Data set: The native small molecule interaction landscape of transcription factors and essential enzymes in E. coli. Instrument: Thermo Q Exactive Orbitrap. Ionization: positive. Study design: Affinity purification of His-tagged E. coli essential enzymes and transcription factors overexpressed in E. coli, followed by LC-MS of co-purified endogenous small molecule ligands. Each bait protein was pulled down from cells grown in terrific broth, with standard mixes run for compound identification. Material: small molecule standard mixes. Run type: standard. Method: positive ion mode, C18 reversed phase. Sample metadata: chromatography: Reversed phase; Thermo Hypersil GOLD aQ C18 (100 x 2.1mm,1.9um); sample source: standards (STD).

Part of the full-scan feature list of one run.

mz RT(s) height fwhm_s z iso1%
291.897 11 7.9e4 14 - -
161.870 11 7.8e4 15 - -
404.793 11 7.7e4 14 - -
317.795 11 7.2e4 14 - -
569.699 11 7.1e4 15 - -
541.705 11 6.8e4 19 - -
189.876 11 6.5e4 12 - -
170.866 11 6.1e4 13 - -
323.879 11 5.2e4 11 - -
581.649 11 5.2e4 10 - -
261.881 11 4.9e4 14 - -
260.882 11 4.8e4 16 - -
191.873 11 4.4e4 15 - -
335.795 11 4.4e4 14 - -
453.730 11 4.4e4 15 - -
462.728 11 4.3e4 12 - -
463.714 11 4.1e4 15 - -
331.801 11 4.1e4 18 - -
582.658 11 3.9e4 13 - -
455.796 11 3.8e4 17 - -
383.801 11 3.6e4 5 - -
237.878 11 3.4e4 9 - -
225.897 11 3.1e4 6 - -
436.820 11 2.9e4 23 - -
172.990 12 3.7e5 20 - -
424.777 12 2.9e5 18 1 12
481.725 12 2.4e5 14 - -
467.747 12 2.0e5 15 1 29
202.873 12 1.8e5 20 1 21
268.904 12 1.7e5 21 - -
464.723 12 1.7e5 14 - -
496.712 12 1.7e5 13 - -
276.910 12 1.4e5 20 - -
495.741 12 1.3e5 13 - -
552.697 12 1.2e5 12 - -
276.893 12 1.1e5 16 - -
363.827 12 1.0e5 18 - -
330.793 12 8.7e4 20 - -
207.886 12 8.7e4 14 - -
364.835 12 8.4e4 12 - -
234.883 12 8.2e4 18 - -
209.883 12 7.5e4 20 - -
173.870 12 6.3e4 21 - -
174.962 12 6.2e4 16 - -
348.804 12 6.1e4 19 - -
333.839 12 6.0e4 16 - -
277.891 12 6.0e4 13 - -
449.736 12 5.6e4 16 - -
189.865 12 5.5e4 19 - -
570.712 12 5.4e4 19 - -
295.902 12 5.4e4 11 - -
642.642 12 5.3e4 12 - -
216.873 12 5.2e4 18 - -
350.811 12 5.2e4 19 - -
465.752 12 5.1e4 13 - -
241.909 12 4.7e4 19 - -
192.976 12 4.5e4 21 - -
378.814 12 4.4e4 17 - -
287.369 12 4.2e4 7 - -
234.900 12 4.2e4 20 - -
381.837 12 4.1e4 17 - -
285.881 12 3.8e4 21 - -
308.837 12 3.8e4 15 - -
320.831 12 3.6e4 21 - -
537.715 12 3.4e4 5 - -
435.720 12 3.4e4 10 - -
235.880 12 3.4e4 8 - -
198.899 12 3.4e4 10 - -
251.021 12 3.2e4 15 - -
202.580 12 3.1e4 16 - -
179.880 13 3.5e5 17 - -
316.797 13 2.3e5 15 - -
350.852 13 2.2e5 22 - -
206.888 13 2.0e5 20 - -
450.777 13 1.7e5 18 1 41
159.946 13 1.5e5 24 - -
332.841 13 1.5e5 21 - -
230.890 13 1.5e5 22 - -
268.869 13 1.3e5 16 - -
222.899 13 1.3e5 14 - -
188.877 13 1.1e5 15 - -
294.903 13 9.9e4 15 - -
306.920 13 9.1e4 21 - -
234.911 13 8.5e4 21 - -
335.806 13 7.5e4 13 - -
502.754 13 7.0e4 21 - -
422.782 13 6.2e4 12 - -
364.798 13 5.6e4 12 - -
375.840 13 4.6e4 18 - -
250.858 13 4.5e4 13 - -
396.782 13 4.5e4 18 - -
466.723 13 4.3e4 7 - -
494.717 13 4.3e4 12 - -
380.829 13 4.2e4 15 - -
524.702 13 4.1e4 11 - -
356.844 13 4.1e4 15 - -
156.867 13 3.9e4 18 - -
411.848 13 3.7e4 26 - -
215.452 13 3.5e4 7 - -
204.921 13 3.4e4 8 - -
391.825 13 3.1e4 14 - -
340.799 13 3.0e4 10 - -
480.767 14 1.8e5 19 - -
377.806 14 1.2e5 21 - -
465.780 14 8.6e4 21 - -
509.720 14 7.0e4 11 - -
397.881 14 5.9e4 22 - -
414.780 14 4.3e4 12 - -
237.407 14 4.1e4 20 - -
222.459 14 4.1e4 11 - -
478.772 14 4.1e4 15 - -
353.806 14 4.0e4 20 - -
402.890 14 4.0e4 11 - -
510.785 14 3.8e4 21 - -
414.793 14 3.8e4 9 - -
244.884 14 3.4e4 19 - -
248.914 14 3.4e4 9 - -
320.921 14 3.1e4 17 - -
192.972 15 2.3e5 26 - -
454.773 15 7.1e4 20 - -
310.907 15 4.1e4 22 - -
306.894 15 4.1e4 17 - -
266.926 15 3.8e4 7 - -
206.988 15 3.2e4 19 - -
312.860 15 3.0e4 11 - -
203.881 16 1.1e5 21 - -
296.845 16 7.0e4 15 - -
209.891 16 5.3e4 25 - -
302.798 16 4.8e4 18 - -
555.721 16 3.9e4 13 - -
189.034 16 3.7e4 16 - -
383.188 16 3.3e4 21 - -
185.871 16 3.3e4 6 - -
453.859 16 3.2e4 16 - -
296.882 16 3.1e4 10 - -
219.967 16 2.8e4 12 - -
189.978 17 1.1e5 24 - -
307.913 17 4.0e4 22 - -
239.945 17 4.0e4 6 - -
482.832 17 3.9e4 16 - -
217.988 18 3.3e4 19 - -
384.831 19 2.9e4 8 - -
196.126 20 2.9e4 9 - -
198.952 21 2.7e4 7 - -
208.982 22 2.4e4 9 - -
285.894 23 3.2e4 6 - -
355.859 23 2.8e4 9 - -
279.160 23 2.4e4 7 - -
239.947 24 3.8e4 7 - -
341.843 24 3.0e4 11 - -
326.917 25 2.9e4 5 - -
178.971 25 2.8e4 13 - -
315.913 25 2.7e4 8 - -
178.957 25 2.6e4 7 - -
318.864 26 3.5e4 7 - -
174.197 26 2.9e4 9 - -
341.900 26 2.8e4 10 - -
173.079 27 2.3e5 5 - -
441.297 27 1.1e5 6 - -
245.100 27 6.2e4 5 - -
470.738 27 6.0e4 5 - -
328.946 27 4.0e4 14 - -
274.852 28 3.6e5 5 - -
156.077 28 3.4e5 4 - -
217.105 28 2.9e5 5 - -
198.854 28 2.8e5 4 - -
285.863 28 2.1e5 4 - -
288.867 28 1.9e5 3 - -
256.841 28 1.8e5 4 - -
342.819 28 1.7e5 3 - -
270.860 28 1.5e5 4 - -
236.834 28 1.4e5 4 - -
242.894 28 1.0e5 3 - -
261.131 28 9.0e4 15 - -
200.851 28 8.7e4 3 - -
354.769 28 8.6e4 4 - -
256.909 28 8.5e4 3 - -
360.829 28 8.2e4 3 - -
268.860 28 8.2e4 4 - -
252.849 28 7.3e4 3 - -
430.793 28 7.1e4 4 - -
442.743 28 7.0e4 5 - -
387.816 28 7.0e4 5 - -
458.788 28 4.3e4 4 - -
305.157 28 4.3e4 6 - -
469.064 30 2.6e5 4 - -
390.866 31 3.0e5 8 - -
250.923 31 2.9e5 6 - -
396.856 31 1.5e5 6 - -
363.858 31 1.3e5 7 - -
308.881 31 9.5e4 9 - -
185.940 31 8.4e4 12 - -
223.963 32 4.1e5 5 - -
153.894 32 4.1e5 5 - -
241.973 32 4.1e5 5 - -
240.965 32 3.9e5 4 1 22
296.987 32 3.5e5 6 - -
168.962 32 3.4e5 5 - -
185.964 32 3.4e5 4 - -
323.945 32 3.3e5 5 - -
354.958 32 3.2e5 5 - -
355.895 32 3.1e5 12 - -
214.950 32 3.0e5 8 - -
368.903 32 3.0e5 9 1 32
267.963 32 3.0e5 7 - -
263.954 32 2.9e5 6 - -
270.968 32 2.9e5 5 - -
221.006 32 2.9e5 7 - -
191.954 32 2.8e5 5 - -
155.991 32 2.8e5 4 - -
190.946 32 2.7e5 6 - -
220.955 32 2.6e5 14 - -
174.951 32 2.6e5 7 - -
239.958 32 2.5e5 6 - -
336.877 32 2.4e5 9 - -
247.931 32 2.4e5 5 - -
347.982 32 2.3e5 4 - -
428.907 32 2.3e5 5 - -
295.969 32 2.3e5 5 - -
325.934 32 2.2e5 6 - -
271.965 32 2.2e5 5 - -
266.963 32 2.2e5 5 - -
179.936 32 2.1e5 4 - -
415.899 32 2.1e5 5 - -
188.925 32 2.0e5 6 - -
406.886 32 2.0e5 5 - -
304.988 32 2.0e5 6 - -
161.944 32 2.0e5 5 - -
238.960 32 1.9e5 6 - -
350.893 32 1.8e5 5 - -
182.977 32 1.8e5 12 - -
577.823 32 1.8e5 4 - -
218.482 32 1.8e5 5 - -
185.993 32 1.6e5 4 - -
236.972 32 1.6e5 4 - -
372.969 32 1.5e5 5 - -
253.973 32 1.5e5 5 - -
155.891 32 1.5e5 5 - -
265.952 32 1.5e5 6 - -
184.940 32 1.5e5 6 - -
324.945 32 1.4e5 5 - -
414.890 32 1.4e5 4 - -
328.872 32 1.4e5 8 - -
245.934 32 1.4e5 5 - -
267.974 32 1.3e5 4 - -
286.933 32 1.3e5 8 - -
430.811 32 1.3e5 8 - -
171.904 32 1.3e5 5 - -
153.495 32 1.3e5 5 - -
369.874 32 1.2e5 5 - -
217.955 32 1.2e5 7 - -
166.922 32 1.2e5 5 - -
331.850 32 1.2e5 5 - -
182.944 32 1.1e5 4 - -
275.000 32 1.1e5 5 - -
193.953 32 9.3e4 5 - -
478.814 32 9.2e4 9 - -
247.963 32 9.2e4 5 - -
151.951 32 8.7e4 5 - -
312.876 32 8.7e4 7 - -
378.891 32 8.5e4 6 - -
364.907 32 7.8e4 8 - -
225.969 32 7.7e4 5 - -
458.806 32 7.7e4 7 - -
243.972 32 7.3e4 5 - -
382.832 32 7.1e4 7 - -
201.991 32 7.1e4 4 - -
291.440 32 6.3e4 4 - -
384.830 32 5.9e4 8 - -
163.043 33 4.1e5 8 - -
164.967 33 4.1e5 9 - -
264.585 33 4.0e5 8 - -
218.013 33 3.7e5 6 - -
214.970 33 3.3e5 7 - -
285.982 33 3.0e5 7 - -
184.073 33 2.6e5 8 - -
184.995 33 2.6e5 5 - -
160.497 33 2.4e5 5 - -
162.951 33 2.3e5 7 - -
337.885 33 2.3e5 6 - -
284.983 33 2.2e5 5 - -
300.975 33 2.1e5 13 - -
278.871 33 1.9e5 7 - -
176.008 33 1.9e5 5 - -
332.882 33 1.9e5 5 - -
356.885 33 1.8e5 5 - -
199.004 33 1.8e5 6 - -
175.959 33 1.8e5 9 - -
227.007 33 1.7e5 8 - -
176.967 33 1.7e5 7 - -
278.921 33 1.6e5 5 - -
307.874 33 1.6e5 5 - -
268.959 33 1.6e5 9 - -
259.024 33 1.5e5 6 - -
194.117 33 1.5e5 8 - -
226.010 33 1.2e5 8 - -
157.990 33 1.1e5 5 - -
261.954 33 1.1e5 7 - -
398.806 33 1.0e5 12 - -
383.911 33 1.0e5 5 - -
303.953 33 1.0e5 5 - -
239.966 33 1.0e5 5 - -
336.974 33 9.6e4 5 - -
266.951 33 8.8e4 5 - -
181.969 33 8.7e4 6 - -
282.964 33 8.7e4 8 - -
210.460 33 7.8e4 7 - -
306.984 33 7.5e4 4 - -
609.813 33 7.2e4 20 - -
385.909 33 7.2e4 5 - -
322.986 33 7.1e4 5 - -
464.791 33 7.1e4 5 - -
320.997 33 7.0e4 4 - -
482.806 33 6.8e4 9 - -
305.438 33 6.6e4 4 - -
261.979 33 6.3e4 5 - -
452.840 33 5.0e4 6 - -
319.001 34 3.8e5 8 - -
486.801 34 3.6e5 9 1 18
297.004 34 3.4e5 5 - -
371.892 34 2.8e5 7 - -
340.871 34 2.7e5 7 - -
241.936 34 2.5e5 7 - -
318.905 34 2.3e5 12 - -
219.465 34 2.3e5 7 - -
370.940 34 2.1e5 9 - -
292.926 34 2.0e5 22 - -
375.883 34 1.9e5 7 - -
281.991 34 1.6e5 5 - -
268.444 34 1.5e5 7 - -
233.463 34 1.5e5 5 - -
288.926 34 1.4e5 6 - -
326.892 34 1.4e5 8 - -
311.918 34 1.3e5 11 - -
272.979 34 1.3e5 10 - -
269.427 34 1.3e5 8 - -
268.886 34 1.2e5 8 - -
202.454 34 1.2e5 5 - -
182.999 34 1.1e5 5 - -
354.887 34 1.0e5 7 - -
266.920 34 8.4e4 10 - -
580.859 34 8.2e4 13 - -
158.954 34 8.0e4 28 - -
412.800 34 7.6e4 9 - -
393.908 34 7.4e4 5 - -
354.970 34 6.8e4 4 - -
197.980 34 6.3e4 5 - -
451.864 34 5.9e4 6 - -
312.895 34 5.7e4 6 - -
326.965 35 4.3e5 6 - -
401.893 35 3.6e5 9 - -
384.855 35 2.6e5 10 - -
386.918 35 2.6e5 10 - -
396.806 35 2.3e5 11 - -
327.900 35 2.3e5 16 - -
472.821 35 2.3e5 8 - -
372.900 35 2.2e5 7 - -
340.891 35 2.1e5 10 - -
457.848 35 1.9e5 16 - -
323.869 35 1.7e5 8 - -
439.808 35 1.5e5 9 - -
458.842 35 1.4e5 6 - -
256.848 35 1.4e5 6 - -
273.999 35 1.3e5 7 - -
294.885 35 1.3e5 10 - -
311.889 35 1.3e5 11 - -
542.737 35 1.3e5 8 - -
150.058 35 1.2e5 4 - -
297.940 35 1.2e5 9 - -
309.890 35 1.2e5 8 - -
181.945 35 1.1e5 15 - -
388.912 35 1.1e5 11 - -
244.980 35 1.0e5 8 - -
206.970 35 1.0e5 10 - -
410.855 35 9.8e4 15 - -
225.963 35 9.7e4 7 - -
283.933 35 9.0e4 11 - -
341.890 35 8.8e4 10 - -
462.869 35 8.6e4 9 - -
401.919 35 8.5e4 5 - -
164.970 35 8.2e4 20 - -
289.929 35 7.6e4 5 - -
386.777 35 7.4e4 9 - -
394.809 35 7.4e4 47 - -
283.425 35 7.3e4 5 - -
254.447 35 6.5e4 4 - -
422.874 35 6.3e4 8 - -
510.886 35 5.4e4 6 - -
574.726 35 5.4e4 13 - -
178.883 35 5.1e4 8 - -
529.778 35 4.8e4 15 - -
305.002 36 3.5e5 4 - -
282.935 36 3.5e5 11 - -
314.892 36 2.8e5 13 - -
227.975 36 2.0e5 15 - -
490.864 36 1.2e5 8 - -
211.960 36 1.1e5 19 - -
275.925 36 9.2e4 7 - -
159.007 36 9.0e4 13 - -
356.902 36 8.1e4 16 - -
